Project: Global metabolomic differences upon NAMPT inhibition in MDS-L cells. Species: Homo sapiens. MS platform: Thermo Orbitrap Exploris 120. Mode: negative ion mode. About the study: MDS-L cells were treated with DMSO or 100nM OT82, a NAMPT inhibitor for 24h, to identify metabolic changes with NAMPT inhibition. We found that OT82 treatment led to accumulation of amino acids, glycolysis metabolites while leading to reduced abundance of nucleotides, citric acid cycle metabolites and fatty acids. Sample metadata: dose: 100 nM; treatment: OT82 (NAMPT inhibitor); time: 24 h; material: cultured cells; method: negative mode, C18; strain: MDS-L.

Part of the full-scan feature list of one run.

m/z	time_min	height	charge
234.976	0.08	4.2e5	-
234.976	0.19	4.7e5	-
234.976	0.25	5.1e5	-
234.976	0.50	6.3e5	-
273.966	0.54	5.2e5	-
305.069	0.55	2.2e6	2
268.916	0.55	4.9e5	-
196.895	0.56	4.9e6	-
174.947	0.56	5.3e5	-
197.895	0.56	5.0e5	1
338.989	0.58	6.5e6	1
134.895	0.58	3.1e6	-
136.892	0.58	1.0e6	-
402.995	0.58	8.0e5	1
401.060	0.58	6.6e5	-
303.083	0.58	3.4e6	1
320.062	0.58	1.9e6	1
285.073	0.58	1.1e6	1
302.052	0.58	9.7e5	-
78.919	0.58	7.2e5	-
387.010	0.58	6.2e5	-
368.999	0.58	4.9e5	-
128.035	0.59	4.4e5	-
96.960	0.59	6.9e6	-
191.020	0.59	1.4e6	-
611.145	0.59	1.2e6	1
98.974	0.59	1.2e6	-
184.986	0.59	9.6e5	-
306.077	0.59	9.3e5	-
482.961	0.59	9.0e5	1
454.976	0.60	4.2e5	-
174.041	0.61	1.9e7	-
289.033	0.61	2.2e6	1
115.004	0.61	1.2e6	-
147.030	0.61	1.0e6	-
606.074	0.61	8.5e5	-
565.048	0.61	6.0e5	-
114.020	0.61	4.6e5	-
333.059	0.61	4.1e5	-
133.014	0.61	1.6e7	1
259.022	0.61	5.1e6	-
319.044	0.61	6.8e5	-
447.818	0.61	5.8e5	-
671.943	0.61	4.9e5	-
390.900	0.61	3.5e6	-
586.854	0.61	5.2e5	-
521.983	0.61	4.5e5	-
266.968	0.62	1.6e6	-
488.877	0.62	9.8e5	-
117.019	0.62	6.9e5	-
280.451	0.62	4.9e5	-
426.022	0.62	4.0e5	-
194.946	0.62	1.1e8	1
292.923	0.62	2.3e7	-
268.983	0.62	2.0e6	-
356.999	0.62	1.9e6	-
175.044	0.62	1.4e6	1
573.967	0.62	9.2e5	-
294.928	0.62	7.0e5	-
96.970	0.63	2.4e8	-
176.936	0.63	8.4e7	1
78.959	0.63	2.8e7	-
171.006	0.63	7.6e6	1
146.046	0.63	5.3e6	1
158.925	0.63	3.5e6	-
191.020	0.63	3.2e6	1
412.882	0.63	3.2e6	-
168.991	0.63	2.2e6	-
475.990	0.63	2.0e6	-
98.974	0.63	1.9e6	-
188.056	0.63	1.8e6	1
505.989	0.63	1.6e6	-
280.036	0.63	1.4e6	-
624.801	0.63	1.2e6	-
140.012	0.63	9.9e5	-
378.012	0.63	9.8e5	-
330.870	0.63	8.4e5	-
168.043	0.63	8.3e5	-
218.035	0.63	7.7e5	-
244.023	0.63	7.1e5	-
237.989	0.63	6.5e5	-
287.841	0.63	6.5e5	-
132.030	0.63	6.1e5	-
268.870	0.63	5.6e5	-
225.841	0.63	4.0e5	-
132.946	0.63	5.4e7	-
134.943	0.63	1.9e7	-
314.905	0.63	4.6e6	-
206.870	0.63	1.1e6	-
164.839	0.63	4.4e5	-
532.841	0.63	4.3e5	-
216.928	0.64	8.1e6	-
198.918	0.64	3.1e6	-
165.837	0.64	1.7e6	-
136.918	0.64	1.6e6	-
250.860	0.64	7.1e5	-
154.928	0.64	1.9e7	-
212.887	0.64	7.9e6	-
156.925	0.64	6.0e6	-
214.884	0.64	5.1e6	-
